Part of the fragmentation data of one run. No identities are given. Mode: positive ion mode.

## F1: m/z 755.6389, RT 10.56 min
#m/z	I
755.6454	1.000
59.0624	0.189
369.3524	0.104
720.4690	0.025
753.1941	0.017
482.4697	0.017
510.4703	0.015
524.4862	0.014
287.2771	0.013
243.2133	0.013
189.1624	0.012
273.2554	0.012
737.7211	0.010
696.5482	0.010
692.2973	0.010
179.1826	0.008
482.4364	0.008
259.2363	0.008
257.2285	0.008
370.3380	0.007
199.1417	0.007
195.0424	0.007
184.0685	0.006
161.1308	0.006
495.4512	0.006
203.1761	0.005

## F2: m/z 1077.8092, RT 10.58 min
#m/z	I
1077.7998	1.000
195.0355	0.974
883.7567	0.226
116.9683	0.055
882.7382	0.022
877.8221	0.021
184.0743	0.020

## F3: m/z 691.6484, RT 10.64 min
#m/z	I
370.3563	1.000
369.3526	0.818
161.1332	0.032
147.1173	0.028
674.5948	0.027
243.2116	0.022

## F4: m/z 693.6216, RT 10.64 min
#m/z	I
371.3604	1.000
370.3560	0.906
693.6303	0.469
372.3619	0.427
369.3538	0.301
244.2163	0.029
161.1312	0.025
260.2454	0.022
147.1172	0.021

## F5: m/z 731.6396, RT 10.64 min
#m/z	I
731.6449	1.000
59.0628	0.232
184.0717	0.050
184.0829	0.009
370.3517	0.008

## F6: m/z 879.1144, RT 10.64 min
#m/z	I
579.5249	1.000
578.5223	0.945
605.5413	0.820
604.5386	0.707
577.5192	0.462
603.5363	0.224
861.7835	0.089
580.5358	0.050
576.5076	0.045
581.5420	0.038
875.9838	0.032
265.2537	0.028
606.5502	0.026
266.2569	0.023

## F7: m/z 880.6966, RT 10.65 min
#m/z	I
580.5298	1.000
579.5271	0.848
606.5435	0.614
581.5328	0.567
605.5417	0.510
578.5220	0.429
607.5479	0.426
604.5375	0.223
577.5159	0.121
863.7846	0.060
603.5363	0.031
582.5494	0.021

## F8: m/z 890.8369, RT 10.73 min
#m/z	I
591.5345	1.000
603.5349	0.520
617.5484	0.150
577.5181	0.120
589.5186	0.036
873.7870	0.028
605.5502	0.025

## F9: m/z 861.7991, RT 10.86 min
#m/z	I
861.8011	1.000
564.5402	0.408
588.5402	0.329
562.5249	0.246
563.5374	0.201
844.7738	0.149
587.5399	0.141
561.5235	0.110
577.5170	0.098
590.5568	0.092
605.5451	0.080
576.5109	0.078
579.5372	0.075
602.5216	0.066
566.5621	0.041
601.5297	0.039
589.5514	0.037
844.8215	0.030
575.5015	0.028
565.5587	0.027
538.5263	0.024
574.4819	0.024
575.5226	0.022
578.5150	0.021
604.5414	0.021
843.8333	0.019
826.7694	0.018
537.5303	0.015
559.4933	0.014
573.4670	0.013
603.5336	0.013
560.5134	0.012
589.5156	0.012
563.4930	0.011

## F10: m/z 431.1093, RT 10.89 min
#m/z	I
237.0835	1.000
195.0362	0.655
116.9679	0.151
431.1118	0.081
134.9782	0.029

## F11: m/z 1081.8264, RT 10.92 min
#m/z	I
1081.8348	1.000
195.0364	0.714
887.7451	0.343
867.8135	0.076
871.7709	0.058
184.0734	0.030
1064.0275	0.024
579.5438	0.023
797.6929	0.018
866.8017	0.017
231.0203	0.017
232.9971	0.016
1021.9529	0.016
116.9712	0.015

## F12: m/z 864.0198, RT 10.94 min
#m/z	I
564.5363	1.000
590.5608	0.996
563.5408	0.601
589.5576	0.533
846.8002	0.189
577.5180	0.187
578.5217	0.186
846.7689	0.114
369.3490	0.103
564.4916	0.072
578.5507	0.071
576.5111	0.054
123.1195	0.050
846.7120	0.039
563.4863	0.032
371.0530	0.026
590.5114	0.026
606.5471	0.025
604.5367	0.022
589.5229	0.022

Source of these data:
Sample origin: Homo sapiens
Treatment: before aromatase inhibitor therapy
Material: serum
Time: baseline
Clinical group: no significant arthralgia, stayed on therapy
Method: positive mode
Dataset: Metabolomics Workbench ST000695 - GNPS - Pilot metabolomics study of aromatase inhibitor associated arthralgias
